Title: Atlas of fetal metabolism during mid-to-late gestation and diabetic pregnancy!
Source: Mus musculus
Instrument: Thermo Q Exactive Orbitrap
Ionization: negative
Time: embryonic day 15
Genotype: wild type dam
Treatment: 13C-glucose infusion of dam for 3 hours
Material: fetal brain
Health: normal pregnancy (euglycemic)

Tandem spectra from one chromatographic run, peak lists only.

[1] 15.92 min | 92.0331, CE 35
* 55.8952 7
* 59.0548 8
* 60.9706 7
* 73.0101 7
* 92.0331 100

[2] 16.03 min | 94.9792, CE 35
* 58.9705 1
* 76.9685 100
* 94.9791 64

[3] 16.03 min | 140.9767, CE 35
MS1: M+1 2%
* 55.0510 1
* 55.0614 2
* 55.9118 2
* 56.9943 8
* 60.9914 4
* 74.9923 100
* 75.9929 6
* 122.9663 4

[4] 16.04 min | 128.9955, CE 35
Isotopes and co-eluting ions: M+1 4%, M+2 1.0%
* 58.9925 80
* 67.0530 2
* 68.9943 67
* 85.0279 11
* 128.9954 100

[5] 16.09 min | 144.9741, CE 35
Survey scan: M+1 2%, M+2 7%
* 56.9944 100
* 60.9916 14
* 83.0487 4
* 99.0412 2
* 100.9841 21
* 101.0592 6
* 110.1235 2

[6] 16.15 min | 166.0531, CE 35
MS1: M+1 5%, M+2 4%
* 56.9943 2
* 59.9838 1
* 60.9916 7
* 68.9943 15
* 79.9558 36
* 80.9636 4
* 122.0312 1
* 122.9660 22
* 140.9766 12
* 166.0529 100

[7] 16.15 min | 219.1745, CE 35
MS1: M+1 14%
* 219.0854 1
* 219.1395 1
* 219.1745 100
* 219.2192 1
* 219.2505 1

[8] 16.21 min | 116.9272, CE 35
* 60.9917 43
* 71.0122 2
* 71.9895 1
* 72.9683 17
* 73.0281 16
* 74.9922 3
* 90.9698 2
* 99.0073 2
* 99.9242 17
* 116.9271 100

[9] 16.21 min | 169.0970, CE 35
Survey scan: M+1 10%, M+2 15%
* 50.9288 5
* 66.0333 9
* 72.0349 7
* 125.0964 10
* 169.0970 100

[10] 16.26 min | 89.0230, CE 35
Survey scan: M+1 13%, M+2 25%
* 55.0699 2
* 57.9020 2
* 71.0122 2
* 73.0099 3
* 84.8677 2
* 89.0229 100

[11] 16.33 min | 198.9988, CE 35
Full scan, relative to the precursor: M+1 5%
* 58.9924 23
* 68.9943 29
* 92.9939 1
* 128.9954 100
* 129.0340 2
* 130.9911 2
* 133.1777 1
* 146.9862 13
* 154.9585 2
* 158.9863 2

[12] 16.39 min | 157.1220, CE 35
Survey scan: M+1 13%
* 50.9522 2
* 74.0235 4
* 90.9699 100
* 94.9788 6
* 113.0592 5
* 157.1221 98

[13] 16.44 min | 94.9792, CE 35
* 76.9686 100
* 94.9791 65

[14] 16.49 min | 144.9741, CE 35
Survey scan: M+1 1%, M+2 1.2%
* 56.9944 100
* 60.9917 14
* 99.0412 4
* 100.9841 18

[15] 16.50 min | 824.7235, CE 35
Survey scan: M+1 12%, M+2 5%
* 61.9511 13
* 79.9553 15
* 87.0086 15
* 271.0419 18
* 399.4256 17
* 400.8673 22
* 422.3600 16
* 506.8297 26
* 612.7938 100
* 629.8582 17

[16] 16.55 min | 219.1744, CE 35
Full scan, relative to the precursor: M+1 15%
* 219.0900 1
* 219.1401 1
* 219.1746 100
* 219.2187 1
* 219.2473 1
* 219.2710 1

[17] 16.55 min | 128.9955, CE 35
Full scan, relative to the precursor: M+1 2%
* 52.0433 2
* 58.9925 85
* 68.9943 63
* 85.0279 10
* 86.8889 3
* 102.9788 3
* 128.9954 100

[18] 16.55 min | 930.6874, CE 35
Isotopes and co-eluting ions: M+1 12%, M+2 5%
* 82.9522 21
* 284.0822 26
* 397.0667 24
* 445.1851 24
* 612.7921 29
* 623.8204 31
* 718.7552 100
* 795.8301 28
* 824.7299 30

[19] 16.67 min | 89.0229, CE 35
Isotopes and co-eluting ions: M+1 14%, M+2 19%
* 59.0126 3
* 59.0831 3
* 71.0123 4
* 73.0102 4
* 89.0230 100

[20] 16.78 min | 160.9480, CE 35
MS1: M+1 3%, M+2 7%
* 60.9917 100
* 72.9683 64
* 95.9842 1
* 116.9582 14
* 120.9707 4

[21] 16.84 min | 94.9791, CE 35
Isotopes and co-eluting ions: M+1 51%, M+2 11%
* 76.9685 100
* 76.9888 1
* 77.9681 1
* 94.9791 63

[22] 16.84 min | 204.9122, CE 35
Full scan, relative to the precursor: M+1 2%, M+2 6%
* 56.9944 78
* 59.9838 15
* 72.9682 7
* 82.9736 2
* 99.0412 2
* 114.9635 22
* 120.9707 1
* 130.9374 2
* 178.9324 1
* 204.9122 100

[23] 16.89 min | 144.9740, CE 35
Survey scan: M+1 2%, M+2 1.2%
* 56.9944 100
* 60.9917 14
* 99.0413 5
* 100.9841 20

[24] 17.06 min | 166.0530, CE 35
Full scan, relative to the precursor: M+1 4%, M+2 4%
* 56.9943 3
* 60.9917 10
* 68.9943 26
* 79.9558 32
* 80.9637 3
* 96.9865 1
* 122.0316 2
* 122.9661 29
* 140.9766 17
* 166.0529 100

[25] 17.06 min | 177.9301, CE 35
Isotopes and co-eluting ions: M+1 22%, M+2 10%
* 74.6051 63
* 94.9918 85
* 99.4739 67
* 99.4952 79
* 120.9710 96
* 122.3988 78
* 135.7746 83
* 163.1194 100

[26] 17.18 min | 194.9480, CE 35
* 56.9944 4
* 94.9792 14
* 94.9915 100
* 138.9398 6
* 150.9460 8

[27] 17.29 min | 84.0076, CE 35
* 63.0973 96
* 75.4935 100
* 76.3511 81

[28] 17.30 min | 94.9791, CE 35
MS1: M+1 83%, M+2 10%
* 58.9705 1
* 76.9686 100
* 94.9792 58

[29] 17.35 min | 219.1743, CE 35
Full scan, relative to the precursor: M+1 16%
* 60.9917 3
* 156.9123 1
* 219.1746 100

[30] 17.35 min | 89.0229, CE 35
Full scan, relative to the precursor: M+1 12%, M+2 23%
* 59.0126 2
* 59.0173 2
* 71.0124 5
* 73.0099 4
* 89.0230 100

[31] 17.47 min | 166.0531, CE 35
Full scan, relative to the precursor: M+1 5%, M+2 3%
* 60.9917 2
* 68.9943 22
* 79.9559 37
* 80.9637 3
* 113.8994 1
* 122.0312 2
* 122.9662 7
* 140.9772 4
* 161.0541 1
* 166.0530 100

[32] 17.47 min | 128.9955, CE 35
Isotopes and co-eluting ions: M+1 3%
* 52.9200 2
* 58.9925 64
* 59.0126 2
* 68.9943 70
* 85.0281 7
* 128.9954 100

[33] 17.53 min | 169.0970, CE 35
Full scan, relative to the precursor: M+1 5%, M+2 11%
* 68.0123 7
* 86.0091 8
* 105.9974 8
* 125.0956 12
* 143.0225 10
* 169.0970 100

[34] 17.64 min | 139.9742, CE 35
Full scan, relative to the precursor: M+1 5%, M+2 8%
* 60.9917 58
* 72.9681 9
* 74.9921 11
* 78.9576 14
* 95.9842 100
* 124.9111 7

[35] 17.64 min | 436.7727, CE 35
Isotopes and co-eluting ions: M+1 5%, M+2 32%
* 60.9917 1
* 72.9682 3
* 236.8604 100
* 236.9565 1
* 254.8718 5

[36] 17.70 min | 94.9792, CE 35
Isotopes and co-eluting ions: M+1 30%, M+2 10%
* 58.9704 1
* 76.9686 100
* 94.9792 61

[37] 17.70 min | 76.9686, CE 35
* 59.9838 2
* 76.9686 100

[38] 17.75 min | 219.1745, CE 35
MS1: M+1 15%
* 60.9915 1
* 219.1746 100

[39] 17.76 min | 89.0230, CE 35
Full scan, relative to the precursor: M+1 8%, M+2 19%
* 73.0099 5
* 75.0004 2
* 89.0230 100

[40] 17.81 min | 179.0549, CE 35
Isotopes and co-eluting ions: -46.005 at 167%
* 51.9721 34
* 56.9336 39
* 87.0072 100
* 90.9223 36
* 117.1571 45
* 161.0442 60
* 173.9631 42
* 179.0544 79

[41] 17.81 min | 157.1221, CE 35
* 56.9944 3
* 60.0850 2
* 62.9836 2
* 69.0329 3
* 74.9924 61
* 75.9931 12
* 90.9699 20
* 113.0593 4
* 157.1221 100

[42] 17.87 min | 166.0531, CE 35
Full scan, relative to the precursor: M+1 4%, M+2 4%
* 68.9943 17
* 79.9559 33
* 80.9638 3
* 122.0312 2
* 122.9660 2
* 125.0991 1
* 140.9761 1
* 166.0530 100

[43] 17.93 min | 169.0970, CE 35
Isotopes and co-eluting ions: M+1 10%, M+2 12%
* 54.9612 4
* 104.8825 5
* 109.0412 5
* 125.0957 9
* 169.0970 100

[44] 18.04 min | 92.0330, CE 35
* 54.0177 8
* 55.3365 8
* 65.8792 9
* 69.2366 9
* 73.0098 13
* 85.1661 9
* 92.0331 100

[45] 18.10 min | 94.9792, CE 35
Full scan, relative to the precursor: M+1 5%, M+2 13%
* 58.9706 2
* 76.9686 100
* 94.9791 65

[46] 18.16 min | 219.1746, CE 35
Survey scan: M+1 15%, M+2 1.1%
* 94.9916 1
* 219.1745 100

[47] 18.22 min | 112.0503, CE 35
* 50.0121 4
* 65.1673 5
* 68.9943 42
* 86.7485 5
* 112.0502 100

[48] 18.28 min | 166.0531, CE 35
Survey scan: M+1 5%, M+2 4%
* 56.9945 1
* 60.9917 4
* 68.9943 12
* 79.9358 1
* 79.9559 36
* 80.9636 3
* 122.0322 1
* 122.9662 8
* 140.9767 4
* 166.0530 100

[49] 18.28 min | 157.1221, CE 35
* 74.0234 1
* 74.9923 28
* 75.9930 4
* 78.9577 3
* 90.9455 1
* 90.9699 100
* 90.9918 2
* 113.0595 3
* 133.0160 2
* 157.1221 42

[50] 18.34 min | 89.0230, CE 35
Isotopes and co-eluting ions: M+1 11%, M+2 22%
* 59.0125 3
* 66.0049 2
* 71.0124 4
* 73.0102 3
* 89.0230 100

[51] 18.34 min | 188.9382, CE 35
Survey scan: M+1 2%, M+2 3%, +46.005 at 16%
* 50.0243 2
* 56.0461 3
* 56.9944 56
* 59.9839 8
* 99.0415 3
* 114.9637 10
* 148.9609 12
* 188.9382 100

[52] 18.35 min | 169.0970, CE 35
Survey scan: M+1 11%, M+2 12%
* 125.0958 18
* 137.0060 8
* 150.9375 7
* 153.0905 7
* 169.0973 100

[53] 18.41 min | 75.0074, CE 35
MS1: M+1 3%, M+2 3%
* 56.1661 3
* 72.6218 3
* 75.0073 100

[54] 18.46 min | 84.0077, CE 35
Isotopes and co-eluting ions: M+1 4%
* 55.2901 85
* 58.6830 100

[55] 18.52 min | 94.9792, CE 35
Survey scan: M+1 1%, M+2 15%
* 58.9705 2
* 76.9686 100
* 94.9792 68

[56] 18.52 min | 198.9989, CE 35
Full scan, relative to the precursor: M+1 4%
* 58.9925 21
* 60.9915 1
* 68.9943 30
* 78.9575 2
* 128.9955 100
* 146.9862 12
* 154.9588 12
* 172.9757 1
* 176.9410 2

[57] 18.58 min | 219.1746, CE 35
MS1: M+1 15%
* 219.0821 1
* 219.1041 1
* 219.1746 100
* 219.2198 1
* 219.2554 1

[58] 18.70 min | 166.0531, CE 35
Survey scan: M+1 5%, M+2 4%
* 56.9942 1
* 60.9916 3
* 68.9943 12
* 79.9559 35
* 79.9764 1
* 80.9638 4
* 122.0316 1
* 122.9661 10
* 140.9769 5
* 166.0530 100

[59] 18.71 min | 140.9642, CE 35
* 53.0043 1
* 55.9636 1
* 56.9945 4
* 62.0576 1
* 74.9923 100
* 75.9930 5
* 116.0238 2
* 117.0395 2
* 122.9659 2
* 140.9640 2

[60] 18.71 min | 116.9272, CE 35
* 59.0124 2
* 60.9917 100
* 71.0488 2
* 72.9683 38
* 73.0280 15
* 74.9923 5
* 90.9699 3
* 99.9243 15
* 116.9271 96

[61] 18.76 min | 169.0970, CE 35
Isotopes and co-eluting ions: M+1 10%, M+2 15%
* 125.0960 15
* 142.1210 8
* 169.0973 100

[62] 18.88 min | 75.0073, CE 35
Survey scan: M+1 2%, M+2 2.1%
* 54.6127 2
* 55.9590 2
* 60.1277 3
* 65.1248 2
* 72.9917 6
* 73.0280 4
* 75.0073 100

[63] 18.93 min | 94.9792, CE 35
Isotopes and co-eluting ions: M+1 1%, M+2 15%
* 58.9705 2
* 76.9686 100
* 94.9792 68

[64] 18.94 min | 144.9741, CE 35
* 52.0110 3
* 56.9944 100
* 60.9916 12
* 65.9262 3
* 75.9248 3
* 83.0485 7
* 99.0409 4
* 100.9841 20
* 101.0590 9

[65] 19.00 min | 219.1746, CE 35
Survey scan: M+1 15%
* 78.9576 1
* 219.1746 100

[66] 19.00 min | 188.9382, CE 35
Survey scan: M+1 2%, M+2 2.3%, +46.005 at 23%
* 52.0744 3
* 56.9944 71
* 59.9839 11
* 74.9921 4
* 114.9635 18
* 148.9609 22
* 162.9591 4
* 165.0926 3
* 188.9383 100

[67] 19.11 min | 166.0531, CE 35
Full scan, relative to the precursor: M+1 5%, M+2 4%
* 56.9942 1
* 60.9917 3
* 68.9943 13
* 79.9559 37
* 80.9638 3
* 122.0314 1
* 122.9661 9
* 140.9767 4
* 166.0530 100

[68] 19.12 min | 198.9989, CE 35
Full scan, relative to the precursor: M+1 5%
* 58.9925 23
* 68.9943 30
* 74.9920 1
* 78.9575 2
* 90.9699 2
* 128.9954 100
* 130.9913 3
* 146.9862 15
* 154.9582 13
* 158.9859 1

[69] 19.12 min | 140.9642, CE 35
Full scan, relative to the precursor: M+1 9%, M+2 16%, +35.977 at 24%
* 54.0256 1
* 56.9944 4
* 59.9948 1
* 60.9916 2
* 71.9821 1
* 74.9923 100
* 75.9932 6
* 122.9662 2
* 127.9624 1
* 140.9642 4

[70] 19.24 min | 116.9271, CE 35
* 59.0124 4
* 60.9917 99
* 72.9682 35
* 73.0280 27
* 74.9922 7
* 90.9695 4
* 99.9244 18
* 100.9239 3
* 105.0149 4
* 116.9272 100

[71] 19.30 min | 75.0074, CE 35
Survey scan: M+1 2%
* 50.0399 3
* 63.9991 3
* 72.9917 3
* 73.0278 5
* 75.0073 100

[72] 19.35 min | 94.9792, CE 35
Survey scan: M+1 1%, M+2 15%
* 58.9705 2
* 76.9686 100
* 77.9681 1
* 94.9792 73

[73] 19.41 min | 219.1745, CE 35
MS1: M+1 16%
* 219.0759 1
* 219.0974 1
* 219.1390 1
* 219.1746 100
* 219.2201 1
* 219.2590 1

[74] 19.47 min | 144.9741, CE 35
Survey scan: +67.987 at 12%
* 53.0438 4
* 56.9944 100
* 58.9937 4
* 60.9916 16
* 69.8817 5
* 83.0488 10
* 100.9840 26
* 101.0595 12

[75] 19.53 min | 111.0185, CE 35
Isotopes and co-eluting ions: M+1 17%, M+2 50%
* 50.0152 25
* 68.8444 24
* 80.7243 24
* 84.9277 32
* 85.3708 33
* 88.6897 29
* 97.4551 27
* 100.4568 26
* 102.7703 28
* 111.0187 100

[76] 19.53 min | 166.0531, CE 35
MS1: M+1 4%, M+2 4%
* 56.9944 1
* 60.9916 2
* 68.9943 10
* 79.9558 35
* 80.9637 3
* 122.0313 1
* 122.9661 8
* 140.9767 3
* 166.0530 100

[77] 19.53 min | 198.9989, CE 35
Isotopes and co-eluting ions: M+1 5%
* 58.9925 23
* 68.9943 22
* 78.9577 3
* 128.9955 100
* 129.0326 2
* 130.9912 1
* 146.9863 13
* 152.8767 1
* 154.9586 14
* 180.9560 2

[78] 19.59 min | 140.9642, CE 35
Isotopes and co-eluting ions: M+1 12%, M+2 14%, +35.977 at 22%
* 56.9944 3
* 74.9923 100
* 75.9931 6
* 77.0706 2
* 81.0327 2
* 140.9632 2

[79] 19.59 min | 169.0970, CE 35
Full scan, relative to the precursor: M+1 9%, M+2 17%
* 94.9917 11
* 125.0959 14
* 142.1224 8
* 169.0966 100

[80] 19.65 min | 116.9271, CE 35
* 54.9411 3
* 60.9917 100
* 64.8952 3
* 72.9683 37
* 73.0280 36
* 74.9923 10
* 90.9696 7
* 99.0072 4
* 99.9243 21
* 116.9270 98

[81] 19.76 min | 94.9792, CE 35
* 58.9705 2
* 76.9686 100
* 94.9792 68

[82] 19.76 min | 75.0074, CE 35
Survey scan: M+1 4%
* 56.0392 3
* 56.5348 2
* 72.9915 4
* 73.0280 6
* 75.0073 100

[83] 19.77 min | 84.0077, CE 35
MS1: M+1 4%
* 55.4324 83
* 60.6597 85
* 61.9930 87
* 62.2577 100
* 71.1146 87

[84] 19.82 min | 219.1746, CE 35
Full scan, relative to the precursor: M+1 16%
* 219.0926 1
* 219.1312 1
* 219.1746 100
* 219.2198 1
* 219.2695 1

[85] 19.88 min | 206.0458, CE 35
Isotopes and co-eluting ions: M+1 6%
* 56.9943 8
* 56.9969 2
* 74.9925 14
* 79.9559 5
* 140.9640 6
* 166.0531 100
* 188.9378 9

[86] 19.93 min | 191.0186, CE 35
* 53.0294 13
* 85.0279 29
* 87.0074 83
* 90.9697 29
* 111.0074 100
* 135.9678 19
* 150.9574 20
* 152.9822 20
* 164.9379 85
* 168.9604 36

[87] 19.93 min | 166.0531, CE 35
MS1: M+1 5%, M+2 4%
* 56.9942 1
* 60.9916 2
* 68.9943 11
* 79.9558 33
* 80.9638 3
* 122.0312 1
* 122.9662 8
* 140.9765 3
* 166.0529 100

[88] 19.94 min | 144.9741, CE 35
* 56.9944 100
* 60.9916 13
* 64.9080 4
* 83.0488 7
* 100.9839 11
* 101.0594 12
* 134.1113 4

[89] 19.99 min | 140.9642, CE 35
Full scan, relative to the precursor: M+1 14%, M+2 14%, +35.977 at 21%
* 56.9943 3
* 60.9917 2
* 66.0000 1
* 74.9923 100
* 75.9931 5

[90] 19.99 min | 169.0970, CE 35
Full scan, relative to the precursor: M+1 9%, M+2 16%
* 55.0609 8
* 85.9596 11
* 94.9921 21
* 104.8539 9
* 125.0962 15
* 142.1228 10
* 150.9373 20
* 169.0976 100

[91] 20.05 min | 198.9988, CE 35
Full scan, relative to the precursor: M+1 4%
* 58.9925 21
* 67.9888 1
* 68.9943 28
* 78.9576 2
* 128.9955 100
* 129.0343 2
* 146.9863 14
* 154.9586 15
* 172.9746 2
* 180.9555 3

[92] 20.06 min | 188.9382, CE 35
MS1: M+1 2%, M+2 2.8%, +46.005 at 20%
* 56.9944 58
* 59.9838 4
* 74.9924 3
* 114.9633 14
* 148.9607 22
* 162.9594 4
* 188.9381 100

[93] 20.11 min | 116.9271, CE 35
* 54.9365 2
* 59.0124 4
* 60.9917 67
* 72.9683 26
* 73.0280 26
* 74.9921 6
* 99.0076 3
* 99.9242 22
* 113.9207 3
* 116.9270 100

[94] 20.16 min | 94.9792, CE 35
* 58.9705 2
* 76.9686 100
* 94.9792 68

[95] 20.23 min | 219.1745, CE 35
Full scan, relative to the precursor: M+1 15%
* 78.9575 1
* 219.1746 100

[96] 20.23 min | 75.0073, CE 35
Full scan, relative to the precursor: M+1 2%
* 55.2503 3
* 61.1592 4
* 67.6238 3
* 70.0260 3
* 73.0279 4
* 75.0073 100

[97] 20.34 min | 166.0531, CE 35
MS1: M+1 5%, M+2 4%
* 56.9944 1
* 60.9917 2
* 68.9943 13
* 79.9558 36
* 80.9638 3
* 122.0312 1
* 122.9661 7
* 140.9766 3
* 166.0530 100

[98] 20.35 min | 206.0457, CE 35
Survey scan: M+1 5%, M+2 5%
* 56.9943 9
* 74.9922 17
* 77.9294 2
* 79.9559 6
* 102.9020 2
* 140.9640 7
* 148.1761 2
* 162.9599 3
* 166.0529 100
* 188.9382 9

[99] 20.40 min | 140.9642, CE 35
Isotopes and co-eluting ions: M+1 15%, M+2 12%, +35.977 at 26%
* 56.9943 3
* 60.9916 2
* 74.9923 100
* 75.9932 7
* 103.0419 1
* 140.9640 3

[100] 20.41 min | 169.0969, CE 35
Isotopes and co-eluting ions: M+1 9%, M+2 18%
* 76.0632 7
* 94.9914 15
* 125.0954 18
* 137.0368 8
* 142.1221 12
* 150.9369 13
* 169.0966 100
